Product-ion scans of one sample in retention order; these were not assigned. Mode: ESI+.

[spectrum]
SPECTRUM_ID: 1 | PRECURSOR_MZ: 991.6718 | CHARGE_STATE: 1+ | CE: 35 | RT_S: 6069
Peak m/z   Intensity
679.233    143
510.318    76
496.358    1000
478.549    323

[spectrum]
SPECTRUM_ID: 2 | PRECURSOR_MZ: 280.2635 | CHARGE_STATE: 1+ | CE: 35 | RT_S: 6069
Peak m/z   Intensity
263.142    1000
245.199    468
165.114    41

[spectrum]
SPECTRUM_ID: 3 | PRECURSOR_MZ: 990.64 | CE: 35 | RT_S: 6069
Peak m/z   Intensity
971.842    1000
926.778    155
829.805    253
827.752    346
733.379    273
711.284    333
708.533    320
707.350    265
678.548    196
653.791    497
651.529    345
571.290    329
545.293    233
497.184    385
496.508    358
491.314    530
445.047    281
413.280    298

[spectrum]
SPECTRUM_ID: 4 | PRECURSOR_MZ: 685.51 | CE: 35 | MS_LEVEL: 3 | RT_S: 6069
Peak m/z   Intensity
625.986    304
547.783    58
502.545    1000
421.201    140
365.155    119
347.345    129
264.500    156

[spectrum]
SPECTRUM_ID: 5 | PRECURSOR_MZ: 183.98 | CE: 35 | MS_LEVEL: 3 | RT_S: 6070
Peak m/z   Intensity
124.984    265
86.024     1000
60.183     43

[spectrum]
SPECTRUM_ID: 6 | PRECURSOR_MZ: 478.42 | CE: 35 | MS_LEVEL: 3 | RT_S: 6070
Peak m/z   Intensity
420.385    534
419.313    1000
284.404    57
163.040    42

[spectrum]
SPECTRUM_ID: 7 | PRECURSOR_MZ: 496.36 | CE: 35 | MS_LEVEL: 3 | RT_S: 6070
Peak m/z   Intensity
478.395    1000
184.056    812

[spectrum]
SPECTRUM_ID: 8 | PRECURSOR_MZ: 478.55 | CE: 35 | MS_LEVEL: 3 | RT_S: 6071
Peak m/z   Intensity
419.339    1000
162.959    42

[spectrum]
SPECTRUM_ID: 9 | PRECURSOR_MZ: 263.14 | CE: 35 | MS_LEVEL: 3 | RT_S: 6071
Peak m/z   Intensity
245.240    1000
175.025    41
165.149    46
160.984    54
149.118    54
136.955    55
134.952    40

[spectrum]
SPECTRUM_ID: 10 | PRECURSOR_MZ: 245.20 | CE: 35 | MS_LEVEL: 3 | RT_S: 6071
Peak m/z   Intensity
217.241    337
203.269    560
189.081    989
175.037    1000
164.385    71
163.071    617
161.101    848
149.167    543
147.097    788
137.030    107
135.118    259
133.092    204
120.924    186
119.071    127
108.964    189
104.861    83
93.106     77
80.968     222

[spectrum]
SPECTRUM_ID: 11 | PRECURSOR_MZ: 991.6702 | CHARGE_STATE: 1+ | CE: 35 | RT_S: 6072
Peak m/z   Intensity
679.452    146
510.357    48
496.352    1000
478.448    517

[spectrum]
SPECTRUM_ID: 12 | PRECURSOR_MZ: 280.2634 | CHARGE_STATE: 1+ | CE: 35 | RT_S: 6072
Peak m/z   Intensity
263.159    1000
245.193    509

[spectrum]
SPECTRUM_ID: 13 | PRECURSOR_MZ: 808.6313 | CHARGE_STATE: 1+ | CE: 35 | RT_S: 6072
Peak m/z   Intensity
496.421    1000
419.371    72

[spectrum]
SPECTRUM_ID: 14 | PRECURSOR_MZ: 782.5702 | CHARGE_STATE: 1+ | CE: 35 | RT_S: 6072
Peak m/z   Intensity
764.867    251
746.446    162
724.618    334
705.182    175
693.848    212
681.568    539
665.815    379
575.359    179
530.181    151
526.499    295
502.747    270
471.168    159
468.817    1000
451.160    498
426.003    206
314.366    326
262.049    999
251.179    162

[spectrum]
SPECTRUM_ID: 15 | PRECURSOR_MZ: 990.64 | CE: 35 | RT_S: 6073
Peak m/z   Intensity
972.095    214
953.730    358
943.440    232
929.903    273
896.581    581
810.764    674
790.790    359
734.480    325
733.767    501
704.617    822
689.625    245
683.526    471
678.632    392
677.430    267
662.372    485
589.432    572
472.202    352
425.053    1000

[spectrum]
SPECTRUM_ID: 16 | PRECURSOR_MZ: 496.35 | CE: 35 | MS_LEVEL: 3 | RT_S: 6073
Peak m/z   Intensity
478.499    898
184.076    1000

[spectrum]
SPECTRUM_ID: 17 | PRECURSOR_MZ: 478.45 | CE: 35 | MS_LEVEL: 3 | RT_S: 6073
Peak m/z   Intensity
419.354    1000
307.989    76
184.265    147
181.173    101
162.958    55
120.436    96

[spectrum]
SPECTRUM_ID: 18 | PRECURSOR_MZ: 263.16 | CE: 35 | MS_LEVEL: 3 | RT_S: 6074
Peak m/z   Intensity
245.269    1000
189.156    54
175.053    41
163.108    52
161.155    46
149.079    43
133.100    44
122.975    56

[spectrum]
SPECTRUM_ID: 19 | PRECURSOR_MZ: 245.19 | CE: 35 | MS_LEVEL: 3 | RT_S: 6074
Peak m/z   Intensity
217.128    344
203.129    432
189.062    823
175.145    719
162.994    481
161.099    1000
151.140    72
148.966    189
147.057    628
137.077    185
135.086    292
133.070    274
122.979    91
121.045    94
118.877    74
107.113    91
95.145     81
80.702     70

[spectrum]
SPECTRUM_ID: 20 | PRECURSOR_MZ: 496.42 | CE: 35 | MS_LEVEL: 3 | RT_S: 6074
Peak m/z   Intensity
478.429    227
437.347    184
419.359    1000

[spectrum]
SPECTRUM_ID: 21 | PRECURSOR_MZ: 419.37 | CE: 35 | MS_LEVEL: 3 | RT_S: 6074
Peak m/z   Intensity
403.305    1000
401.618    53
279.294    88
275.210    63
166.938    93

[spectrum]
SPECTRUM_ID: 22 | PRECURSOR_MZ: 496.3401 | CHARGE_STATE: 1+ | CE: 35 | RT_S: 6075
Peak m/z   Intensity
478.437    1000
183.973    886

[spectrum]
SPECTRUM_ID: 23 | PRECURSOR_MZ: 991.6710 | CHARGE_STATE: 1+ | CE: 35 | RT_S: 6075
Peak m/z   Intensity
679.304    197
496.295    1000
478.422    390

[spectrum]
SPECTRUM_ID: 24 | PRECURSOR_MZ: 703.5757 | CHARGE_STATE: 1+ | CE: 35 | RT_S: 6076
Peak m/z   Intensity
687.715    63
686.463    451
685.427    1000
673.047    86
659.754    105
641.741    63
626.504    105
615.291    48
603.394    63
588.084    89
563.482    377
561.634    71
549.947    64
533.194    51
490.671    87
435.448    50
423.237    67
393.397    54

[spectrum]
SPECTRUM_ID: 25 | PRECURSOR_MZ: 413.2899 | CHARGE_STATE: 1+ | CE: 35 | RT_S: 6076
Peak m/z   Intensity
313.295    1000
257.274    52
175.054    116

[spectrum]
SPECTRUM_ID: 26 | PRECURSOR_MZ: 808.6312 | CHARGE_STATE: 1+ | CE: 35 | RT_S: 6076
Peak m/z   Intensity
496.438    1000
419.442    56

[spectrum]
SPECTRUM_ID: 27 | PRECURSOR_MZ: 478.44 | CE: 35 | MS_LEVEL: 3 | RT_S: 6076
Peak m/z   Intensity
419.342    1000
163.068    43

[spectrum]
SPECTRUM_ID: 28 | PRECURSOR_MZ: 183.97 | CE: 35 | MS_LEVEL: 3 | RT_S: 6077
Peak m/z   Intensity
124.928    293
85.957     1000
59.904     59

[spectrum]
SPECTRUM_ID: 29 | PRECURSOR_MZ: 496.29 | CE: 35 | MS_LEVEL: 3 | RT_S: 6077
Peak m/z   Intensity
478.504    1000
184.084    915

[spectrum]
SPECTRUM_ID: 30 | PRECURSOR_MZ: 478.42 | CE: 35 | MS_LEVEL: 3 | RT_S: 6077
Peak m/z   Intensity
419.377    1000
239.075    156

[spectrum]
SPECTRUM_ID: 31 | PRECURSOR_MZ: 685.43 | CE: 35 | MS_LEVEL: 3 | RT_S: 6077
Peak m/z   Intensity
626.352    1000
516.504    256
502.698    258
501.519    68

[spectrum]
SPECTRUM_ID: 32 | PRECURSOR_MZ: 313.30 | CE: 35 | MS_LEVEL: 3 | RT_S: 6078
Peak m/z   Intensity
257.272    1000
239.185    616
238.556    175
237.428    286
221.086    119
219.201    100
164.861    102
151.070    183
149.160    111
136.965    172
135.092    157
124.878    182
122.995    476
121.094    123
110.957    191
109.066    661
97.052     105
94.916     512

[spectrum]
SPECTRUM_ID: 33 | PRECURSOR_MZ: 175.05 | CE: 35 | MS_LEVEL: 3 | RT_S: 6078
Peak m/z   Intensity
156.912    831
118.879    328
100.913    1000
74.908     485
56.931     293

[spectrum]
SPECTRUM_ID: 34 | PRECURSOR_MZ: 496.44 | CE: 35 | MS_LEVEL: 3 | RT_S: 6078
Peak m/z   Intensity
478.510    257
437.238    146
419.377    1000

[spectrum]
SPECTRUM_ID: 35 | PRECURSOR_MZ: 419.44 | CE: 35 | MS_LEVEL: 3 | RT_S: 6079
Peak m/z   Intensity
403.418    1000
401.579    40
237.059    46
209.078    54
166.992    181

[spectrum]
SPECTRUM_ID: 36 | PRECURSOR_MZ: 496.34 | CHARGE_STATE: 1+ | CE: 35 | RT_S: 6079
Peak m/z   Intensity
478.414    1000
184.008    879

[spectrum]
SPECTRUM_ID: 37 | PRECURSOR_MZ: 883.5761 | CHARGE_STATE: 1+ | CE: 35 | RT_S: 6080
Peak m/z   Intensity
865.675    973
864.548    856
847.496    1000
822.637    209
794.528    285
781.234    231
765.751    160
721.394    331
683.620    206
682.409    266
677.327    326
671.468    777
640.728    829
627.378    541
599.708    171
584.200    159
570.208    337
275.222    290

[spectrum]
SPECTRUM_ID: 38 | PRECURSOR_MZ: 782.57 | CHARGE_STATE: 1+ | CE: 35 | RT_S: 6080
Peak m/z   Intensity
764.500    950
732.081    270
726.785    610
725.695    1000
715.882    241
664.079    329
649.555    251
617.607    367
599.415    444
529.424    418
526.380    514
520.352    264
513.719    278
500.537    401
496.483    299
478.365    439
262.938    377
262.007    960

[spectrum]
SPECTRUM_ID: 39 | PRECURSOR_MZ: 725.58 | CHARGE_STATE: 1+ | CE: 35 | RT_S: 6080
Peak m/z   Intensity
690.189    50
689.110    103
625.558    281
551.503    168
469.286    1000
413.267    531
369.363    90
313.342    113

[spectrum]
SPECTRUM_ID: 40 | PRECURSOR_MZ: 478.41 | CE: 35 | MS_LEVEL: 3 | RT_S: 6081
Peak m/z   Intensity
419.342    1000

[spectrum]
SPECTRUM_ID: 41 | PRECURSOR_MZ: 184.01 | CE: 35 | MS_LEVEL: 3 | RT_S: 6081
Peak m/z   Intensity
166.032    51
124.904    325
85.938     1000
59.948     63

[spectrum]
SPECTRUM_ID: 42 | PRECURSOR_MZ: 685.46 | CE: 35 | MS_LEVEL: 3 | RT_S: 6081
Peak m/z   Intensity
626.165    1000
502.928    223
502.324    694
264.183    394

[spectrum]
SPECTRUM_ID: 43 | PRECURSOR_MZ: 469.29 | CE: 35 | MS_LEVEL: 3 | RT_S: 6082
Peak m/z   Intensity
441.348    72
430.885    118
413.276    1000
331.224    47
313.273    75

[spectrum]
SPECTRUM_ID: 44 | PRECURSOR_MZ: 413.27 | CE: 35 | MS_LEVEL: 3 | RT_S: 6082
Peak m/z   Intensity
395.086    63
354.305    54
336.059    63
331.148    269
313.157    1000
295.388    138

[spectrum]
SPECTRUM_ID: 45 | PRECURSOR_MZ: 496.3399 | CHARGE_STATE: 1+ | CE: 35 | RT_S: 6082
Peak m/z   Intensity
478.419    1000
184.090    849

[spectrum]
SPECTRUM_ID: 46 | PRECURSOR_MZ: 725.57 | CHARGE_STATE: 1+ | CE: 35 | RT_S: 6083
Peak m/z   Intensity
625.486    376
569.246    74
551.605    210
469.264    1000
413.334    511
369.414    103
313.263    141
295.133    53

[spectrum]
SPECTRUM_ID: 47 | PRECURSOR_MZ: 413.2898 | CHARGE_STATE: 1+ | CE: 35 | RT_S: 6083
Peak m/z   Intensity
314.294    309
313.283    1000
257.233    49
239.069    41
175.031    133

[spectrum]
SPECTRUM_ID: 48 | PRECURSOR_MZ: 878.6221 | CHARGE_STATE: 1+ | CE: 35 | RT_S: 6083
Peak m/z   Intensity
861.699    407
859.937    368
842.693    210
828.141    391
795.702    478
765.739    292
708.593    302
673.578    237
655.318    461
640.594    636
637.679    511
601.493    803
595.616    567
571.512    362
566.335    540
559.093    1000
447.986    322
373.125    320

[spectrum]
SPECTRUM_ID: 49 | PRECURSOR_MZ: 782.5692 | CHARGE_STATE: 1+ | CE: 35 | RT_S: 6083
Peak m/z   Intensity
736.779    102
726.627    395
725.613    1000
683.271    208
679.741    128
668.771    152
643.838    70
625.508    91
544.382    94
526.387    90
520.593    81
497.123    110
496.387    111
478.576    183
470.499    93
469.111    276
263.197    117
262.158    360

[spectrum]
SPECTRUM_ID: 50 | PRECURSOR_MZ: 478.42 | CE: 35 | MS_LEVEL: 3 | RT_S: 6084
Peak m/z   Intensity
419.364    1000
283.375    47

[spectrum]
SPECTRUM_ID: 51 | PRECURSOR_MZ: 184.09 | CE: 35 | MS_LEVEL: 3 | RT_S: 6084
Peak m/z   Intensity
166.024    76
124.987    296
85.979     1000
59.964     76

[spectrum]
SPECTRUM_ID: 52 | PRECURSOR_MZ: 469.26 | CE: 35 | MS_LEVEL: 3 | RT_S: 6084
Peak m/z   Intensity
413.261    1000
369.404    66
313.105    65

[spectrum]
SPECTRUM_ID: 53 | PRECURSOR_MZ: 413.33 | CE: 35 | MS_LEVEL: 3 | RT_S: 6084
Peak m/z   Intensity
331.164    363
313.297    1000
295.182    222

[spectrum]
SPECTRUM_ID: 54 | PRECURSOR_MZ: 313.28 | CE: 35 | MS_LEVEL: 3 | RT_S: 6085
Peak m/z   Intensity
257.286    1000
239.031    739
237.304    219
221.023    67
219.326    219
201.065    65
165.050    79
151.030    93
136.985    278
135.155    95
130.978    107
124.939    124
123.010    343
121.018    90
111.063    124
108.977    483
97.009     131
94.867     495

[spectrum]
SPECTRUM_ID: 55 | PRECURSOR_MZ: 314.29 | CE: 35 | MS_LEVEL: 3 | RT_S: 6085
Peak m/z   Intensity
296.363    276
258.317    804
257.222    478
239.951    1000
238.778    560
187.828    182
145.072    133
137.022    278
124.192    182
123.076    500
116.792    142
112.066    132
109.826    157
109.147    604
107.233    129
97.060     336
96.022     133
95.009     491

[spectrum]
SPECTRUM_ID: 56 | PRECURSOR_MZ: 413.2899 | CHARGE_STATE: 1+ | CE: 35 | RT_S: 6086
Peak m/z   Intensity
314.299    364
313.315    1000
257.256    59
239.082    42
175.018    147

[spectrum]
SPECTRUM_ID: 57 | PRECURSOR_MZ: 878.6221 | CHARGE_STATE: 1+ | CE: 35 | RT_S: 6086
Peak m/z   Intensity
859.774    615
847.299    1000
829.377    234
775.791    870
752.479    604
703.742    889
672.816    272
638.873    348
597.288    215
576.478    857
549.643    268
487.521    956
402.045    195
392.425    196
387.277    329
357.863    386
313.270    444
278.284    605

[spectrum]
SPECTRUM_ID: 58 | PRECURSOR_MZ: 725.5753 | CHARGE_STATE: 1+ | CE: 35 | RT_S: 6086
Peak m/z   Intensity
626.430    123
625.488    291
568.994    57
551.548    155
470.300    183
469.281    1000
414.200    146
413.268    567
313.217    136

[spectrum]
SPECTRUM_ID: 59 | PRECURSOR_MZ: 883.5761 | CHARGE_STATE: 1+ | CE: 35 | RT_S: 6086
Peak m/z   Intensity
867.039    671
865.858    517
848.845    789
742.534    283
613.900    943
587.539    1000
564.334    361
554.764    361
505.407    896
495.425    283
373.985    753

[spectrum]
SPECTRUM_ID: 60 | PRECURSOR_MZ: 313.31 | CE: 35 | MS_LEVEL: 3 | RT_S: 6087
Peak m/z   Intensity
257.189    1000
239.178    528
238.574    136
237.170    127
221.153    171
219.198    83
165.102    102
151.026    154
149.078    81
137.127    231
134.991    126
124.816    91
123.004    259
120.854    51
111.025    46
109.046    321
96.931     144
94.975     318

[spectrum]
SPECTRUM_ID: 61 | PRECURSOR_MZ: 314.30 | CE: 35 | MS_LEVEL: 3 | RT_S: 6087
Peak m/z   Intensity
258.327    1000
257.509    239
240.191    955
239.288    283
238.273    226
173.059    110
166.162    86
152.119    88
131.054    132
129.142    120
123.775    96
111.886    78
110.785    118
109.987    239
108.956    131
99.744     85
96.069     256
94.927     307

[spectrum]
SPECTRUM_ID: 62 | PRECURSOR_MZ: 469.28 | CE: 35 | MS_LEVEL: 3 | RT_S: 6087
Peak m/z   Intensity
413.222    1000
369.310    62
313.251    77

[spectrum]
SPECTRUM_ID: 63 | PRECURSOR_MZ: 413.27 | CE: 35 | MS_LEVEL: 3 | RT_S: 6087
Peak m/z   Intensity
359.402    41
331.071    224
313.200    1000
295.149    217

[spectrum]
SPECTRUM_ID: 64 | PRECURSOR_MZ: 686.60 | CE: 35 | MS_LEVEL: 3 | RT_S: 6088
Peak m/z   Intensity
668.476    248
627.364    874
503.630    1000
443.246    376
268.903    115
248.067    456

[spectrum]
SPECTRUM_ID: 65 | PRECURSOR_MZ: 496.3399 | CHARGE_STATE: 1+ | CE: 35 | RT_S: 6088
Peak m/z   Intensity
479.514    679
478.487    775
185.094    131
184.035    1000

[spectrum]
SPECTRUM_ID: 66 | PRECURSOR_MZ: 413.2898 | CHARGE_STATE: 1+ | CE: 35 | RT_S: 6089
Peak m/z   Intensity
314.329    560
313.291    1000
257.245    53
175.066    164

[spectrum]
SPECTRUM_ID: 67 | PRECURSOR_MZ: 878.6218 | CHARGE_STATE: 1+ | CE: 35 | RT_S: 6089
Peak m/z   Intensity
860.905    1000
847.742    685
831.576    139
800.731    404
777.713    197
751.827    117
743.603    202
741.096    125
683.809    146
600.871    135
566.449    178
550.375    149
519.542    191
501.420    162
463.556    278
397.399    196
327.072    135
315.204    197

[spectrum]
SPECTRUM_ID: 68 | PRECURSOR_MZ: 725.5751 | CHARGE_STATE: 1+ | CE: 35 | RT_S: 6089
Peak m/z   Intensity
626.518    213
625.482    271
569.920    41
569.138    81
552.624    81
551.593    281
470.303    451
469.280    1000
414.275    251
413.248    727
370.372    52
369.367    49
330.861    44
314.329    49
313.262    187
295.154    50

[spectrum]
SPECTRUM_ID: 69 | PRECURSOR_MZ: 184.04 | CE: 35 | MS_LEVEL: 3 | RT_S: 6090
Peak m/z   Intensity
165.976    73
124.985    389
85.937     1000
59.829     62

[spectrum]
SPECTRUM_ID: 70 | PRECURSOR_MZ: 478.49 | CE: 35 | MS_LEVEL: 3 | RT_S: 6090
Peak m/z   Intensity
420.365    377
419.267    1000
283.377    64

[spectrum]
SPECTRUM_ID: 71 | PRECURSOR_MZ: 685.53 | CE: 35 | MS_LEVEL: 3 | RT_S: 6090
Peak m/z   Intensity
626.546    1000
609.361    46
502.621    445
264.162    125
250.351    64

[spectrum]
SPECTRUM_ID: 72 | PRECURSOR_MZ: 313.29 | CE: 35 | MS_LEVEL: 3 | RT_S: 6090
Peak m/z   Intensity
257.236    1000
238.975    585
237.208    92
221.065    159
219.369    197
201.145    111
195.174    162
150.874    171
136.980    314
135.026    107
125.030    301
123.087    140
121.050    100
110.970    135
109.034    379
96.838     137
94.927     450
92.930     113

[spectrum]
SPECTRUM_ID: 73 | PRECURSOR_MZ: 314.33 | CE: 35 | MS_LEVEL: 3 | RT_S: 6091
Peak m/z   Intensity
258.330    1000
256.988    94
240.062    443
239.323    120
220.136    107
215.010    101
202.328    169
152.194    115
145.415    130
139.918    126
138.005    93
137.141    161
124.070    230
121.073    94
110.036    331
109.046    449
96.028     213
94.998     256

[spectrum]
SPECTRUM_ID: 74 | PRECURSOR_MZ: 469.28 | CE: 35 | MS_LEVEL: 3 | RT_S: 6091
Peak m/z   Intensity
413.228    1000
313.222    85

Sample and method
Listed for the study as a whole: food metagenome, blank sample
Mass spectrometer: LTQ-FT (Thermo Fisher Scientific)
This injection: food: Bread; organism: food metagenome
Data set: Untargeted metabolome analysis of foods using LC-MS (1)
